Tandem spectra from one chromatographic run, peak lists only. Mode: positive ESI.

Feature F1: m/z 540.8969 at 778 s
BEGIN PEAKS
90.9754, 6%
129.9880, 26%
132.9678, 10%
135.0051, 18%
158.9634, 8%
170.2056, 7%
174.9613, 9%
181.0898, 12%
186.0864, 8%
197.9742, 16%
200.9541, 100%
201.9595, 11%
208.9508, 7%
226.9509, 17%
242.9217, 9%
253.1137, 9%
254.2874, 12%
257.2689, 10%
265.9650, 13%
266.8824, 10%
266.9626, 11%
269.1697, 10%
270.9796, 14%
298.9243, 6%
309.1682, 7%
311.1906, 9%
334.0978, 6%
347.1846, 8%
349.9416, 6%
420.8934, 7%
426.8921, 8%
492.5728, 9%
497.2043, 8%
497.2842, 7%
538.3379, 7%
539.3219, 9%
END PEAKS

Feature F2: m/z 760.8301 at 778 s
BEGIN PEAKS
90.9811, 23%
129.9944, 17%
135.0043, 33%
150.1264, 20%
158.9636, 16%
184.0743, 54%
200.9547, 24%
218.9192, 21%
226.9533, 100%
243.9401, 18%
284.9059, 20%
294.9428, 39%
310.9273, 18%
352.9068, 45%
353.8990, 18%
354.8968, 27%
362.9274, 28%
391.2021, 17%
420.8868, 26%
430.9225, 45%
438.9292, 19%
484.8739, 17%
486.9270, 21%
502.8834, 16%
502.9231, 24%
507.1227, 21%
511.9385, 17%
514.8922, 22%
536.8244, 20%
541.9178, 16%
591.5052, 16%
598.8560, 16%
623.5261, 19%
650.8567, 19%
710.9422, 18%
727.4928, 18%
END PEAKS

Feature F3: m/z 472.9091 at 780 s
BEGIN PEAKS
90.9811, 38%
129.9886, 40%
135.0035, 36%
136.0074, 34%
158.9643, 30%
172.1637, 6%
187.1494, 36%
197.9700, 32%
200.9544, 100%
201.2273, 26%
202.8426, 9%
226.9543, 28%
242.9868, 35%
266.9670, 34%
267.0873, 26%
268.9575, 30%
282.1480, 17%
312.1884, 29%
321.2410, 26%
427.2787, 24%
438.4389, 30%
470.2784, 35%
471.3062, 36%
471.3689, 30%
END PEAKS

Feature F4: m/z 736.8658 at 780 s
BEGIN PEAKS
135.0135, 33%
158.9729, 33%
226.9537, 100%
242.9279, 24%
243.9401, 29%
294.9417, 25%
336.9199, 32%
349.2830, 24%
362.9301, 79%
379.9166, 44%
381.2988, 20%
430.9166, 76%
431.9253, 24%
453.9109, 19%
469.1397, 21%
498.9105, 18%
499.9194, 25%
501.9194, 24%
514.8741, 20%
530.8595, 20%
532.9088, 19%
541.9271, 24%
547.6546, 19%
557.8642, 31%
566.9041, 23%
591.3649, 19%
596.8950, 25%
600.8447, 19%
601.1277, 24%
605.8995, 34%
620.5115, 25%
657.5912, 18%
668.8359, 42%
706.8674, 21%
727.1493, 27%
734.4985, 19%
END PEAKS

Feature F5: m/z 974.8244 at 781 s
BEGIN PEAKS
91.0438, 15%
158.9680, 25%
167.9774, 21%
197.9686, 14%
200.9649, 18%
226.9549, 49%
227.9603, 20%
271.0013, 14%
294.9367, 59%
353.1148, 22%
354.8957, 20%
362.9308, 42%
378.8914, 20%
430.9218, 86%
431.9317, 18%
488.8701, 17%
498.9054, 47%
499.9094, 20%
522.6115, 18%
566.0400, 18%
566.8921, 100%
567.8995, 24%
570.8807, 15%
634.8757, 48%
635.8779, 16%
638.7886, 14%
639.8633, 18%
692.8627, 17%
702.8697, 20%
745.8309, 16%
756.8666, 18%
770.8539, 15%
772.4185, 14%
777.5156, 17%
838.4998, 14%
946.6886, 15%
END PEAKS

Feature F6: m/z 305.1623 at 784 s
BEGIN PEAKS
91.0543, 100%
92.0587, 46%
107.9707, 44%
212.2405, 91%
213.2409, 34%
248.0949, 37%
275.1616, 20%
279.9659, 18%
288.1635, 37%
290.1772, 64%
305.1628, 69%
END PEAKS

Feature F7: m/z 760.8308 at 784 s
BEGIN PEAKS
135.0043, 23%
146.9827, 33%
158.9648, 62%
184.0740, 55%
216.9323, 47%
218.9259, 25%
226.9550, 100%
227.9633, 30%
234.9055, 23%
245.9741, 24%
265.9599, 23%
268.9510, 31%
270.9783, 25%
284.9227, 23%
285.9213, 24%
294.9350, 31%
336.9263, 29%
352.8985, 47%
354.8983, 26%
362.9351, 38%
387.2874, 23%
398.8480, 28%
420.8908, 58%
421.3467, 23%
422.8965, 36%
430.9202, 45%
434.9149, 25%
488.8804, 32%
489.0241, 26%
512.9341, 25%
577.8340, 28%
580.8278, 27%
617.6048, 25%
626.8284, 22%
628.8131, 24%
639.8655, 23%
END PEAKS

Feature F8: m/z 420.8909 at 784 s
BEGIN PEAKS
122.1034, 19%
150.1288, 25%
150.9810, 21%
158.9669, 100%
159.9657, 23%
216.9220, 62%
216.9516, 10%
218.9190, 26%
226.9548, 44%
240.9205, 23%
262.8984, 21%
277.1625, 27%
283.0513, 23%
288.0453, 26%
298.9209, 16%
299.0999, 18%
308.9080, 32%
322.1441, 29%
354.2698, 21%
378.1846, 22%
381.3182, 32%
403.3239, 24%
419.2751, 28%
419.3230, 24%
END PEAKS

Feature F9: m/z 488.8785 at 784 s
BEGIN PEAKS
148.9387, 16%
150.1312, 36%
158.9649, 100%
162.9394, 60%
208.9537, 38%
216.0643, 35%
216.9305, 30%
217.9347, 32%
217.9582, 47%
226.9524, 80%
230.9304, 70%
232.0621, 38%
232.9397, 39%
240.9208, 56%
261.1330, 36%
263.1308, 41%
265.1977, 22%
270.9751, 25%
272.9213, 37%
275.0923, 36%
285.0739, 40%
298.9192, 27%
306.2148, 11%
353.2292, 21%
363.1691, 18%
366.9221, 31%
398.8798, 19%
428.3119, 16%
443.2804, 20%
486.3475, 7%
487.3062, 78%
487.3553, 33%
END PEAKS

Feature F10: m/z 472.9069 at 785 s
BEGIN PEAKS
107.9707, 18%
129.9891, 19%
132.9954, 16%
135.0025, 100%
135.0482, 15%
136.8838, 6%
142.9619, 12%
150.1264, 14%
158.9676, 35%
163.0539, 15%
172.1141, 11%
174.9560, 9%
179.0707, 18%
182.0847, 17%
191.1125, 13%
196.1081, 16%
197.9826, 11%
198.9751, 14%
200.9548, 68%
226.9488, 14%
270.0651, 8%
271.0045, 5%
271.0766, 14%
292.2285, 13%
309.1926, 10%
312.9132, 5%
313.1386, 12%
340.1637, 20%
357.1525, 15%
382.8315, 8%
471.3544, 18%
END PEAKS

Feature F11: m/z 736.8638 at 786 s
BEGIN PEAKS
159.9833, 18%
174.9508, 21%
184.0774, 15%
200.9578, 13%
226.9549, 100%
227.9512, 13%
228.9740, 12%
232.9756, 15%
265.9649, 13%
286.9542, 13%
327.9171, 12%
336.9266, 28%
339.0927, 12%
355.9537, 12%
361.2866, 15%
362.9281, 51%
378.8932, 12%
393.9979, 17%
394.8922, 35%
404.9242, 13%
430.9181, 55%
488.8877, 16%
498.9018, 21%
501.9016, 12%
530.8747, 16%
566.8991, 13%
582.4838, 12%
587.8999, 13%
634.8762, 19%
635.2675, 12%
641.8707, 14%
667.8532, 16%
702.8846, 14%
705.8466, 15%
722.8516, 12%
733.7706, 18%
END PEAKS

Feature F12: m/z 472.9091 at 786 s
BEGIN PEAKS
129.9885, 25%
130.9856, 23%
131.9943, 14%
132.9908, 20%
135.0058, 40%
135.1523, 6%
158.9663, 20%
172.1220, 11%
200.9573, 100%
201.9535, 15%
204.9256, 14%
222.9044, 7%
226.9531, 14%
262.8951, 13%
265.0973, 14%
265.1361, 10%
266.9865, 12%
286.0391, 17%
289.8755, 11%
319.2253, 16%
325.1696, 19%
335.1135, 14%
369.2245, 15%
370.8783, 11%
386.1798, 10%
406.2228, 25%
433.2687, 15%
441.0666, 16%
471.3361, 14%
END PEAKS

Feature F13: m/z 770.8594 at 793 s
BEGIN PEAKS
146.9841, 14%
158.9663, 11%
164.0101, 6%
184.0766, 83%
189.1696, 7%
200.9546, 8%
226.9534, 100%
228.9627, 7%
242.9279, 8%
294.9412, 18%
301.1479, 9%
362.9307, 80%
363.9272, 7%
414.8845, 7%
430.9175, 42%
431.9152, 8%
472.7936, 7%
498.9141, 19%
502.1959, 6%
502.8651, 6%
518.8784, 6%
561.5413, 11%
563.5476, 7%
564.5562, 11%
565.5602, 9%
605.5615, 6%
629.5819, 7%
707.4908, 11%
709.5273, 38%
710.5294, 11%
728.8063, 6%
757.7758, 7%
766.5805, 17%
767.5873, 20%
768.3144, 7%
768.5989, 58%
END PEAKS

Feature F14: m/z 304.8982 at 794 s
BEGIN PEAKS
132.9288, 21%
168.9409, 34%
174.9060, 18%
212.2430, 100%
214.8111, 20%
216.0994, 20%
235.1160, 22%
236.9107, 11%
238.9521, 18%
242.9093, 19%
251.8835, 22%
266.0443, 6%
271.9095, 32%
283.0513, 28%
303.1707, 23%
303.1959, 24%
END PEAKS

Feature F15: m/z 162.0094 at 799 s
BEGIN PEAKS
114.9199, 40%
116.9363, 33%
118.9311, 42%
119.9665, 40%
121.0895, 40%
121.9561, 44%
122.0946, 40%
122.9513, 74%
132.0835, 35%
134.0625, 42%
134.0947, 44%
135.1071, 100%
136.9444, 33%
137.9780, 28%
140.9610, 44%
142.9857, 38%
146.0986, 26%
147.0889, 35%
148.1117, 36%
149.1185, 91%
150.9590, 65%
152.9536, 26%
154.9859, 26%
158.9741, 45%
END PEAKS

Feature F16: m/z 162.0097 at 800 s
BEGIN PEAKS
84.9529, 47%
93.0697, 62%
96.9277, 36%
97.9946, 54%
98.9643, 30%
101.9483, 40%
106.0663, 32%
114.9178, 31%
116.9298, 36%
117.9521, 38%
120.0821, 38%
120.9528, 46%
121.0874, 50%
122.0243, 28%
122.9516, 33%
134.0961, 76%
134.9210, 36%
134.9442, 38%
135.1070, 58%
136.1142, 52%
138.9687, 34%
140.9724, 38%
141.9737, 36%
142.9833, 50%
144.9294, 43%
145.0756, 32%
146.0900, 100%
149.1210, 35%
151.9583, 38%
152.9511, 41%
158.9705, 49%
END PEAKS

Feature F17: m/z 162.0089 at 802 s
BEGIN PEAKS
91.0552, 36%
97.9946, 36%
102.9495, 51%
104.0083, 33%
106.0069, 34%
108.0824, 55%
116.9342, 31%
117.0741, 21%
118.9274, 45%
120.0908, 49%
121.0917, 50%
122.9495, 34%
128.9617, 28%
130.9332, 45%
134.1000, 87%
134.9461, 33%
135.1042, 100%
136.1165, 44%
136.9746, 28%
138.9405, 28%
138.9677, 44%
140.0311, 71%
140.9645, 77%
143.9464, 29%
145.0828, 43%
146.0887, 45%
146.9779, 56%
148.1109, 98%
149.1234, 44%
150.9615, 44%
154.9503, 40%
156.9769, 36%
158.9726, 67%
END PEAKS

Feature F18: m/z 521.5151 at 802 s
BEGIN PEAKS
226.9458, 34%
233.9456, 32%
371.8371, 32%
388.8399, 33%
399.8184, 36%
402.8045, 42%
415.1237, 37%
419.8121, 30%
421.4938, 40%
424.8345, 31%
431.1627, 47%
432.8380, 38%
433.4806, 70%
436.5018, 42%
436.8428, 34%
437.2172, 36%
442.4903, 74%
442.9872, 31%
446.1553, 47%
450.8167, 51%
451.0788, 34%
451.5104, 59%
453.0506, 32%
454.8612, 41%
457.8670, 50%
459.8622, 37%
460.8102, 33%
462.4949, 31%
466.4452, 36%
466.8192, 34%
472.2918, 38%
474.2617, 32%
498.5013, 100%
498.7454, 32%
499.0076, 38%
507.5045, 38%
END PEAKS

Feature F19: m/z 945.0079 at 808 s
BEGIN PEAKS
107.9707, 38%
292.1230, 11%
368.2194, 17%
520.2166, 35%
758.7074, 19%
775.1921, 15%
775.7186, 11%
776.3451, 34%
795.6331, 29%
798.6843, 21%
802.6995, 15%
808.1046, 58%
818.5877, 32%
820.7130, 15%
859.6663, 29%
883.6622, 27%
888.6684, 24%
945.0008, 100%
END PEAKS

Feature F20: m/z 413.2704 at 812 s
BEGIN PEAKS
147.0430, 50%
182.9020, 40%
214.9132, 35%
236.8954, 34%
240.9436, 34%
256.8829, 62%
264.8446, 34%
274.8974, 58%
276.9107, 35%
278.8914, 36%
282.8538, 33%
292.9057, 53%
293.0558, 33%
294.9121, 56%
297.9102, 41%
298.8900, 38%
304.9311, 34%
314.8570, 61%
316.8569, 58%
320.8559, 35%
321.3623, 45%
325.2557, 48%
332.8704, 38%
334.8640, 55%
342.2444, 37%
350.8723, 64%
352.8741, 90%
359.3675, 37%
362.8051, 46%
366.8573, 44%
368.8936, 66%
370.8840, 100%
371.3998, 37%
372.8916, 60%
388.8919, 36%
392.0055, 42%
END PEAKS

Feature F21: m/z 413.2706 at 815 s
BEGIN PEAKS
147.1203, 30%
188.9261, 31%
228.9258, 29%
239.9314, 28%
259.8354, 32%
273.8921, 34%
287.8765, 28%
292.9089, 68%
297.9548, 27%
298.0545, 27%
305.8945, 26%
310.3135, 27%
314.8527, 29%
316.8538, 45%
317.3612, 33%
317.8729, 31%
320.9023, 69%
323.2417, 27%
326.8081, 27%
328.9270, 30%
330.8573, 29%
332.8636, 49%
334.8640, 59%
336.8662, 29%
338.8912, 25%
348.8777, 32%
350.8775, 43%
352.8733, 67%
354.8700, 31%
359.2392, 27%
360.2660, 32%
370.8877, 100%
372.8905, 56%
394.8714, 28%
405.8659, 27%
409.8329, 26%
END PEAKS

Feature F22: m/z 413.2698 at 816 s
BEGIN PEAKS
196.9143, 28%
275.8586, 30%
275.9313, 32%
292.9106, 47%
301.8390, 29%
310.9153, 47%
316.8500, 100%
319.8886, 31%
321.1875, 28%
323.2238, 29%
327.3552, 34%
329.8951, 27%
332.8840, 31%
334.8642, 75%
334.9023, 28%
335.8625, 46%
338.8729, 32%
341.4055, 38%
350.2172, 37%
350.8783, 58%
352.2611, 33%
352.8787, 86%
353.8734, 33%
354.8657, 28%
356.8479, 54%
357.4422, 35%
357.8487, 36%
358.8319, 29%
361.8770, 33%
363.2867, 32%
368.8897, 63%
370.8866, 69%
371.8841, 88%
375.0176, 33%
376.0898, 27%
388.9145, 28%
END PEAKS

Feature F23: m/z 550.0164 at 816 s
BEGIN PEAKS
113.9661, 24%
115.9607, 100%
116.9629, 27%
133.9723, 32%
179.1107, 27%
231.9712, 25%
414.8424, 40%
439.8512, 31%
442.4889, 54%
446.2730, 23%
451.4874, 31%
456.9094, 23%
457.2157, 32%
458.3186, 41%
463.3042, 25%
474.8156, 23%
478.9715, 30%
480.9816, 27%
489.4687, 23%
490.2043, 24%
498.4964, 80%
498.5898, 23%
507.5037, 52%
508.5175, 23%
510.0004, 54%
510.4864, 27%
511.8529, 24%
516.5056, 25%
519.0167, 81%
519.4860, 28%
520.0350, 30%
521.0294, 23%
521.3157, 29%
526.4904, 27%
526.9957, 52%
540.5335, 25%
END PEAKS

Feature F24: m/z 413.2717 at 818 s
BEGIN PEAKS
140.0665, 27%
248.9483, 32%
254.8899, 26%
274.8989, 28%
277.9018, 37%
280.8691, 27%
290.8930, 44%
294.8976, 29%
309.3571, 29%
310.9158, 50%
315.9411, 33%
316.8546, 46%
320.8957, 28%
328.8404, 26%
330.9007, 29%
332.8622, 54%
333.7560, 28%
334.8664, 100%
336.8974, 28%
342.8964, 27%
344.8672, 27%
348.8643, 38%
350.8794, 36%
351.1937, 26%
352.8763, 83%
354.1949, 29%
354.8704, 26%
356.8517, 42%
358.8998, 28%
360.2509, 27%
368.8986, 33%
370.8873, 85%
372.8813, 48%
386.8841, 29%
386.9311, 27%
388.8870, 27%
END PEAKS

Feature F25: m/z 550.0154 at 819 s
BEGIN PEAKS
115.9586, 100%
132.9816, 29%
207.9050, 27%
227.9753, 24%
315.6900, 24%
318.8982, 36%
320.1718, 32%
358.8621, 33%
361.3925, 28%
394.1441, 31%
411.9750, 36%
451.4959, 43%
452.0049, 36%
462.8459, 29%
463.9813, 26%
469.9893, 36%
470.9908, 24%
472.0193, 25%
473.9757, 26%
480.4755, 39%
480.5146, 38%
486.7778, 31%
492.8119, 51%
493.9170, 28%
498.4947, 76%
499.0077, 44%
507.5058, 58%
508.0105, 34%
510.0180, 31%
510.8380, 31%
516.5056, 27%
519.0147, 55%
519.5106, 36%
526.9944, 89%
528.0024, 64%
530.5167, 26%
END PEAKS

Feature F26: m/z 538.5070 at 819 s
BEGIN PEAKS
155.0801, 19%
312.9132, 21%
392.4745, 24%
404.4919, 21%
407.0295, 20%
413.5034, 27%
424.4805, 30%
432.4821, 21%
433.4344, 30%
433.4941, 21%
442.4911, 41%
442.6815, 23%
442.9909, 22%
451.4992, 72%
452.0219, 30%
460.4812, 24%
470.7922, 22%
478.8496, 21%
479.4377, 26%
480.4792, 38%
480.4882, 28%
480.9940, 24%
487.3268, 22%
489.5083, 20%
493.8418, 25%
498.5016, 100%
498.6609, 21%
499.0031, 22%
499.6614, 22%
507.1317, 23%
507.5088, 97%
508.0059, 31%
510.0156, 29%
519.4860, 19%
526.0248, 19%
527.5184, 22%
END PEAKS

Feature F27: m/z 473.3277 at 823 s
BEGIN PEAKS
189.0218, 24%
194.0012, 26%
200.0614, 31%
201.0806, 24%
202.0582, 49%
211.1834, 19%
266.8434, 20%
267.1197, 20%
282.8638, 30%
291.8605, 23%
301.1525, 20%
303.8408, 29%
318.8876, 45%
321.3909, 24%
327.8271, 20%
327.8775, 27%
329.9095, 25%
331.2121, 43%
336.8865, 29%
340.8431, 19%
340.8835, 24%
345.8621, 25%
356.8855, 25%
368.8536, 25%
370.8463, 31%
373.8084, 24%
374.8580, 27%
377.3839, 27%
388.8910, 21%
404.9323, 23%
409.8772, 20%
410.8326, 34%
413.8676, 19%
423.3181, 29%
439.8136, 24%
473.3238, 100%
END PEAKS

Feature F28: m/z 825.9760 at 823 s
BEGIN PEAKS
515.2761, 22%
594.7332, 25%
602.6218, 9%
604.7146, 41%
617.7236, 19%
625.7676, 44%
652.7621, 18%
653.6420, 24%
666.7788, 12%
684.7408, 28%
692.7842, 22%
696.6765, 26%
705.7144, 9%
715.7208, 37%
715.7581, 25%
732.6335, 20%
734.6927, 9%
781.7110, 50%
784.4622, 7%
793.9163, 19%
802.2936, 4%
822.0078, 32%
825.9730, 100%
END PEAKS

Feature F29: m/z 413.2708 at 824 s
BEGIN PEAKS
224.0558, 25%
257.8864, 31%
274.8961, 42%
274.9371, 21%
289.1814, 20%
292.9109, 32%
293.9128, 20%
301.1410, 19%
302.8876, 20%
302.9208, 19%
306.2322, 21%
308.9478, 20%
310.1593, 19%
310.9148, 29%
311.8931, 20%
312.8992, 37%
314.8707, 32%
316.8535, 49%
317.9216, 24%
320.9023, 34%
323.8466, 23%
328.8909, 22%
332.8702, 46%
334.8625, 94%
338.8954, 21%
350.8849, 61%
352.8794, 46%
354.9144, 23%
355.8486, 19%
361.4190, 28%
367.8587, 25%
368.8947, 58%
370.8902, 100%
374.8789, 28%
376.8621, 22%
377.3878, 20%
END PEAKS

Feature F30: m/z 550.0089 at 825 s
BEGIN PEAKS
115.9613, 100%
117.9604, 29%
134.9788, 36%
221.8746, 30%
224.9892, 41%
357.8901, 53%
368.9716, 38%
382.0726, 36%
385.4762, 29%
394.8240, 34%
412.7793, 29%
413.8555, 31%
414.1066, 31%
414.8764, 27%
418.8870, 31%
421.4980, 32%
424.0801, 27%
424.4632, 36%
430.3160, 29%
431.8200, 38%
433.4842, 40%
442.4799, 84%
442.9956, 30%
445.0085, 40%
445.8317, 29%
446.8576, 37%
451.2521, 32%
451.4968, 30%
454.2841, 32%
455.6595, 38%
470.4857, 39%
472.8153, 34%
485.8166, 27%
507.5127, 45%
545.9490, 33%
545.9821, 41%
END PEAKS

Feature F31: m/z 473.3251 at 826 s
BEGIN PEAKS
160.0060, 16%
200.0637, 15%
222.9995, 16%
246.9302, 15%
267.1101, 16%
292.9161, 20%
312.9731, 16%
316.8899, 18%
327.8919, 17%
331.8100, 16%
332.3867, 22%
334.8549, 18%
341.2437, 14%
350.8693, 18%
365.8528, 21%
374.8211, 25%
380.8260, 16%
388.8557, 19%
389.8334, 14%
391.1116, 15%
392.8573, 14%
398.3831, 16%
409.3294, 16%
409.8570, 16%
410.8407, 15%
413.2606, 15%
413.2889, 15%
413.5034, 17%
415.8296, 19%
416.8285, 20%
423.6581, 17%
428.9506, 14%
430.8363, 19%
433.8365, 16%
452.8261, 15%
473.3285, 100%
END PEAKS

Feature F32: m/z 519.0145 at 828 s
BEGIN PEAKS
172.9585, 28%
338.8619, 38%
350.9140, 29%
364.3610, 44%
370.8860, 36%
372.1404, 31%
378.8545, 41%
382.8432, 32%
388.8439, 52%
388.8949, 42%
390.3995, 39%
402.9283, 31%
408.2390, 30%
424.4867, 78%
424.9781, 33%
429.8249, 30%
433.5007, 30%
434.3340, 32%
442.4964, 59%
442.9118, 47%
451.4888, 39%
451.8061, 35%
452.5001, 33%
464.3157, 32%
471.8075, 33%
472.8023, 33%
480.4891, 40%
488.5005, 32%
489.4940, 31%
498.5063, 100%
498.6876, 33%
498.7899, 40%
498.9992, 44%
507.5065, 49%
510.0131, 31%
516.5101, 30%
END PEAKS

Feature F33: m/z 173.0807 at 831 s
BEGIN PEAKS
88.9519, 17%
90.9764, 39%
97.9729, 29%
107.9811, 28%
112.9570, 29%
115.9586, 43%
116.9322, 38%
117.9521, 27%
118.9269, 38%
120.9417, 58%
123.0200, 42%
133.9819, 42%
138.9523, 48%
142.9845, 42%
148.9509, 41%
152.9511, 36%
156.9626, 100%
163.9624, 40%
170.9594, 36%
END PEAKS

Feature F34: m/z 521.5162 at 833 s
BEGIN PEAKS
332.9276, 26%
370.8822, 31%
377.9911, 28%
384.4063, 26%
386.9859, 34%
394.3614, 26%
396.8473, 34%
400.3717, 29%
403.8917, 33%
405.7938, 34%
409.8208, 27%
413.1554, 26%
415.7890, 32%
417.3610, 25%
424.4906, 42%
424.9904, 28%
425.4788, 26%
428.7981, 32%
432.4737, 28%
433.4759, 27%
441.5014, 29%
442.4917, 53%
442.9966, 37%
447.3710, 30%
451.4953, 27%
453.8219, 29%
455.8380, 25%
457.8074, 25%
474.0927, 25%
476.8267, 25%
480.4939, 41%
488.4917, 26%
489.9840, 32%
498.4975, 51%
498.9990, 31%
507.5134, 100%
END PEAKS

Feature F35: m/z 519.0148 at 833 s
BEGIN PEAKS
95.0093, 18%
112.0536, 17%
263.0210, 18%
268.9836, 18%
275.9974, 22%
339.9921, 18%
367.3835, 20%
377.9756, 19%
382.8159, 16%
404.4919, 17%
407.0977, 22%
407.8369, 19%
408.9510, 17%
427.8631, 22%
432.8339, 22%
434.8526, 18%
439.7844, 21%
442.5016, 22%
444.7188, 16%
447.3584, 19%
451.4970, 31%
452.0049, 18%
455.7658, 21%
457.8159, 17%
458.8385, 17%
459.8323, 18%
462.3623, 19%
480.8376, 20%
489.5039, 21%
496.1664, 17%
498.5014, 100%
499.0054, 19%
507.5046, 22%
507.9970, 18%
516.4875, 18%
517.3337, 21%
END PEAKS

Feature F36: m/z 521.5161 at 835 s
BEGIN PEAKS
168.9849, 31%
355.3570, 53%
373.3161, 31%
381.0035, 32%
388.9059, 35%
394.8754, 38%
395.9795, 46%
397.4859, 41%
402.8125, 32%
408.7900, 41%
414.8521, 34%
419.7877, 42%
423.7687, 34%
424.4789, 100%
424.8427, 38%
425.8226, 36%
426.8551, 41%
432.5110, 46%
433.4842, 38%
437.3504, 43%
442.4933, 86%
447.8974, 39%
450.8548, 32%
451.4981, 64%
452.0074, 36%
453.4955, 35%
480.4776, 35%
480.5093, 39%
482.4798, 36%
498.5032, 71%
499.0077, 34%
499.2344, 31%
503.8385, 38%
504.0663, 43%
507.4998, 84%
508.0185, 32%
END PEAKS

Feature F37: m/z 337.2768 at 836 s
BEGIN PEAKS
135.9494, 42%
162.0238, 45%
168.9978, 48%
181.0041, 39%
183.9344, 52%
186.9263, 37%
216.8930, 37%
226.8828, 39%
233.9121, 63%
233.9334, 47%
244.9234, 54%
248.9075, 45%
252.9493, 47%
257.8899, 48%
258.9046, 48%
260.8887, 65%
260.9176, 42%
262.8919, 45%
269.9199, 59%
273.8906, 51%
276.9057, 100%
278.9109, 74%
280.8958, 50%
289.9162, 39%
290.9061, 47%
291.9020, 55%
294.9082, 47%
295.1886, 37%
295.3634, 47%
296.9118, 70%
297.9185, 63%
299.9334, 43%
302.8945, 39%
308.9093, 42%
312.9282, 60%
322.7910, 48%
END PEAKS

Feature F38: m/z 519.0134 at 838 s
BEGIN PEAKS
150.9688, 34%
170.9803, 29%
335.1136, 31%
356.8630, 27%
370.1620, 37%
376.8931, 42%
380.8521, 29%
389.8059, 33%
389.8335, 28%
391.8479, 30%
395.4878, 63%
395.9954, 37%
420.8853, 31%
421.8372, 28%
424.4827, 39%
433.8365, 28%
442.4901, 39%
444.1399, 47%
444.9833, 28%
448.3229, 37%
448.7992, 36%
451.5000, 83%
456.7946, 29%
457.8287, 44%
459.2735, 28%
459.3238, 36%
460.5026, 41%
474.9381, 30%
480.4859, 64%
489.4819, 28%
490.0104, 36%
498.4973, 91%
498.6609, 29%
499.0173, 47%
507.5029, 100%
508.0056, 44%
END PEAKS

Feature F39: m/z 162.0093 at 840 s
BEGIN PEAKS
88.9500, 56%
97.9555, 70%
97.9926, 12%
98.9524, 35%
100.9541, 57%
101.9544, 39%
104.0071, 58%
115.9729, 55%
116.9354, 59%
116.9966, 55%
120.0777, 53%
120.9385, 56%
124.0530, 36%
133.0160, 41%
133.9813, 100%
134.0942, 54%
134.1339, 30%
134.9413, 86%
135.1038, 71%
138.0318, 31%
138.9523, 54%
139.9746, 6%
142.9048, 68%
144.0801, 53%
145.0780, 43%
148.1141, 49%
149.1234, 28%
END PEAKS

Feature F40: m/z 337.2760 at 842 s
BEGIN PEAKS
97.9926, 39%
156.9968, 35%
161.0297, 38%
180.0014, 34%
212.9209, 62%
214.9162, 38%
232.1015, 39%
234.9085, 37%
236.9383, 39%
258.8849, 51%
260.8919, 42%
260.9176, 54%
261.9119, 47%
266.8987, 44%
269.9343, 40%
270.8735, 36%
270.9489, 37%
271.9161, 53%
276.9061, 62%
277.8945, 46%
278.9092, 45%
279.1374, 42%
280.8991, 58%
290.8998, 43%
291.8884, 35%
292.8973, 51%
294.9046, 88%
295.9246, 43%
296.9234, 86%
301.9047, 36%
306.9048, 41%
310.9265, 39%
312.9137, 100%
313.2096, 66%
314.9265, 43%
320.8951, 38%
END PEAKS

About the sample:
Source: Homo sapiens
Mass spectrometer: maXis
Preparation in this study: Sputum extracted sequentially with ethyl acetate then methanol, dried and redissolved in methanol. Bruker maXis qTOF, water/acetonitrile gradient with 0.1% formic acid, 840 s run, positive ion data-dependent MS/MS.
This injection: material: sputum; method: Bruker maXis qTOF, positive mode, LC-MS/MS; extract: ethyl acetate then methanol; clinical group: cystic fibrosis
Dataset: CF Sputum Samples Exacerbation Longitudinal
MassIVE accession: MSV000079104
